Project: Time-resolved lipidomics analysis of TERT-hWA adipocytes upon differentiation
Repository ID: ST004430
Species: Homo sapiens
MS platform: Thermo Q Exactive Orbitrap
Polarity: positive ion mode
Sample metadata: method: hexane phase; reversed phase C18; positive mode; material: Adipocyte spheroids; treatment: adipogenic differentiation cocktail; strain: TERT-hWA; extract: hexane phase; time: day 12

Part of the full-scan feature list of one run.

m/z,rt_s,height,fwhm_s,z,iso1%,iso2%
826.7124,766,5.7e4,14,-,-,-
795.6114,766,5.2e4,11,-,-,-
783.6113,766,5.0e4,84,-,-,-
434.7806,766,4.3e4,25,-,-,-
605.4762,768,2.6e5,25,-,-,-
563.4452,768,1.6e5,16,-,-,-
533.4580,768,1.5e5,14,-,-,-
798.6824,768,1.5e5,22,1,61,-
765.4545,768,1.0e5,16,1,50,-
621.4490,768,7.6e4,25,-,-,-
488.5037,768,7.3e4,22,-,-,-
586.5200,768,7.1e4,17,-,-,-
790.6564,768,6.5e4,25,-,-,-
465.3581,768,6.3e4,19,-,-,-
558.4870,771,1.8e5,19,1,47,-
775.5305,771,1.1e5,14,-,-,-
567.3222,771,6.9e4,177,-,-,-
781.6745,771,5.9e4,25,-,-,-
274.2015,771,5.7e4,188,-,-,-
252.2172,771,5.6e4,153,-,-,-
906.8250,771,5.2e4,25,-,-,-
335.2213,771,5.0e4,137,-,-,-
753.6430,771,3.8e4,35,-,-,-
749.4816,774,2.9e5,22,1,50,-
604.5648,774,1.5e5,16,-,-,-
412.8536,774,1.5e5,441,-,-,-
369.3519,774,1.2e5,19,-,-,-
682.8066,774,1.1e5,572,-,-,-
750.7940,774,1.0e5,491,-,-,-
704.5840,774,9.8e4,25,1,69,-
616.8163,774,9.3e4,435,-,-,-
344.1048,774,7.3e4,454,-,-,-
393.2880,774,7.3e4,49,-,-,-
804.6729,774,6.8e4,76,-,-,-
252.1808,774,6.6e4,255,-,-,-
719.8548,774,6.3e4,57,-,-,-
462.1471,774,6.3e4,169,-,-,-
536.8036,774,5.8e4,183,-,-,-
384.3474,774,5.6e4,100,-,-,-
267.1581,774,5.6e4,266,-,-,-
295.2269,774,5.0e4,70,-,-,-
590.5519,777,4.1e5,16,1,43,-
548.5613,777,4.0e5,14,-,-,-
407.2947,777,3.9e5,14,1,34,-
556.8607,777,3.3e5,668,-,-,-
804.5922,777,2.5e5,14,1,63,-
535.4746,777,2.1e5,11,-,-,-
647.4105,777,1.4e5,11,-,-,-
576.5829,777,1.4e5,19,-,-,-
480.8413,777,1.2e5,701,-,-,-
344.8660,777,1.1e5,822,-,-,-
778.6556,777,9.4e4,81,-,-,-
386.1518,777,9.3e4,382,-,-,-
1083.9293,777,8.4e4,14,1,101,-
618.5445,777,8.1e4,14,-,-,-
1099.9022,777,7.7e4,14,-,-,-
641.8387,777,7.3e4,379,-,-,-
763.5536,777,6.4e4,81,-,-,-
326.2540,777,6.1e4,202,-,-,-
495.8344,777,6.1e4,183,-,-,-
252.9974,777,5.0e4,102,-,-,-
494.8300,777,4.8e4,30,-,-,-
448.3503,777,4.7e4,54,-,-,-
476.9062,777,4.3e4,32,-,-,-
271.2270,777,4.1e4,35,-,-,-
666.5679,779,2.8e5,27,1,45,-
651.8676,779,8.6e4,368,-,-,-
402.8248,779,7.3e4,671,-,-,-
346.0097,779,6.2e4,242,-,-,-
470.8125,779,5.7e4,183,-,-,-
332.9158,779,5.6e4,193,-,-,-
460.3060,779,4.9e4,38,-,-,-
359.8591,779,4.8e4,57,-,-,-
312.2530,779,4.7e4,175,-,-,-
561.5248,779,4.6e4,22,-,-,-
702.5367,779,4.6e4,36,-,-,-
974.8123,779,4.3e4,110,-,-,-
569.3869,782,8.1e4,25,-,-,-
380.2797,782,6.1e4,137,-,-,-
606.7875,782,5.0e4,100,-,-,-
332.8401,782,4.2e4,16,-,-,-
342.8690,785,1.7e5,851,-,-,-
573.8508,785,1.0e5,373,-,-,-
943.7367,785,7.7e4,27,1,72,-
288.2171,785,4.4e4,22,-,-,-
672.7773,785,3.9e4,46,-,-,-
478.8444,787,1.8e5,779,-,-,-
671.5229,787,1.7e5,24,1,57,-
481.2847,787,1.1e5,193,-,-,-
694.5997,787,6.7e4,19,-,-,-
260.1939,787,4.7e4,35,-,-,-
377.3268,787,4.5e4,54,-,-,-
777.8128,787,4.4e4,48,-,-,-
762.5102,790,2.6e5,13,1,63,-
441.2981,790,1.7e5,188,-,-,-
599.4649,790,1.3e5,13,-,-,-
600.4686,790,1.2e5,175,-,-,-
594.5101,790,1.2e5,11,-,-,-
774.5741,790,1.0e5,16,-,-,-
469.3297,790,7.7e4,180,-,-,-
779.5295,790,7.5e4,13,-,-,-
438.3492,790,5.6e4,45,-,-,-
266.1966,790,3.9e4,35,-,-,-
399.1785,790,3.7e4,35,-,-,-
734.4788,793,3.1e5,13,1,65,-
645.5072,793,2.9e5,19,1,46,-
716.4680,793,2.6e5,16,1,39,-
743.5023,793,1.2e5,11,-,-,-
661.4810,793,1.0e5,13,-,-,-
739.4329,793,7.4e4,11,-,-,-
669.5876,793,6.0e4,11,-,-,-
308.2071,793,4.7e4,16,-,-,-
659.5008,796,1.5e5,13,-,-,-
738.5473,796,1.2e5,11,-,-,-
666.6040,796,7.3e4,13,-,-,-
272.2224,796,4.4e4,35,-,-,-
603.5230,798,3.0e5,16,1,41,-
652.6727,798,1.8e5,16,1,42,-
596.6099,798,1.3e5,16,-,-,-
276.8787,798,5.1e4,43,-,-,-
753.6437,798,4.4e4,13,-,-,-
728.5829,801,1.1e5,11,-,-,-
733.5382,801,1.1e5,11,-,-,-
624.6418,801,8.2e4,27,-,-,-
575.5015,801,6.4e4,13,-,-,-
639.6601,801,6.3e4,19,-,-,-
427.8470,801,5.1e4,185,-,-,-
402.3585,801,4.4e4,32,-,-,-
640.5879,804,2.9e5,13,1,41,-
818.1896,804,1.4e5,19,1,72,65
577.5191,804,1.2e5,11,-,-,-
339.2891,804,9.9e4,19,-,-,-
359.2543,804,4.5e4,43,-,-,-
417.3779,804,4.5e4,30,-,-,-
336.1289,806,9.8e4,185,-,-,-
348.9904,806,5.4e4,183,-,-,-
300.2170,806,4.6e4,32,-,-,-
394.3019,806,4.6e4,46,-,-,-
829.6313,809,1.5e5,13,1,53,-
787.6423,809,1.4e5,19,1,55,-
782.6867,809,1.3e5,62,1,54,-
468.8155,809,6.7e4,253,-,-,-
350.9875,809,5.4e4,48,-,-,-
329.2301,809,4.8e4,92,-,-,-
313.1621,809,4.5e4,37,-,-,-
607.4711,812,2.4e5,16,1,40,-
831.6678,812,6.2e4,11,-,-,-
757.5949,812,6.0e4,35,-,-,-
454.2933,812,4.1e4,21,-,-,-
764.6769,814,8.7e4,24,-,-,-
722.6308,814,5.4e4,21,-,-,-
450.3583,814,5.1e4,43,-,-,-
409.3314,817,7.2e4,21,-,-,-
280.2122,817,3.7e4,21,-,-,-
811.6424,820,2.7e5,59,1,56,-
744.5284,820,1.6e5,13,-,-,-
749.4831,820,1.3e5,13,-,-,-
726.2873,820,1.2e5,13,1,74,-
251.1280,820,5.1e4,43,-,-,-
786.6311,820,5.0e4,21,-,-,-
260.1940,820,3.9e4,16,-,-,-
797.6281,825,2.0e5,29,1,47,-
538.8004,825,4.9e4,188,-,-,-
730.5994,828,2.6e5,16,1,48,-
704.5823,828,2.3e5,13,1,47,-
735.5543,828,1.8e5,13,-,-,-
738.6254,828,1.6e5,19,1,52,-
727.5314,828,1.4e5,11,-,-,-
465.3774,828,6.5e4,175,-,-,-
753.5267,828,6.1e4,21,-,-,-
750.6608,828,5.5e4,24,-,-,-
301.1620,828,4.3e4,53,-,-,-
688.2004,828,3.9e4,29,-,-,-
734.6294,830,1.6e5,29,1,50,-
754.6537,830,6.9e4,16,-,-,-
335.2215,830,5.3e4,59,-,-,-
794.6875,833,3.2e5,21,1,42,-
791.5303,833,2.3e5,13,1,55,-
792.6722,833,2.2e5,29,1,58,-
538.3814,833,2.0e5,13,-,-,-
814.6045,833,1.5e5,13,-,-,-
807.5030,833,1.3e5,11,-,-,-
855.6464,833,9.1e4,11,-,-,-
257.1361,833,8.9e4,432,-,-,-
384.2079,833,6.6e4,247,-,-,-
717.4828,836,2.6e5,13,-,-,-
654.4935,836,2.5e5,11,-,-,-
863.4865,836,1.7e5,11,-,-,-
831.6684,836,1.4e5,19,-,-,-
770.6480,836,1.2e5,11,-,-,-
744.4988,836,1.1e5,11,-,-,-
931.4735,836,8.9e4,11,-,-,-
393.2882,836,8.2e4,51,-,-,-
271.1525,836,6.4e4,175,-,-,-
422.2905,836,5.6e4,24,-,-,-
271.1155,836,5.6e4,86,-,-,-
268.1756,836,5.4e4,247,-,-,-
762.8202,836,4.7e4,75,-,-,-
1049.7998,838,2.2e5,24,1,68,38
549.4724,838,2.2e5,8,-,-,-
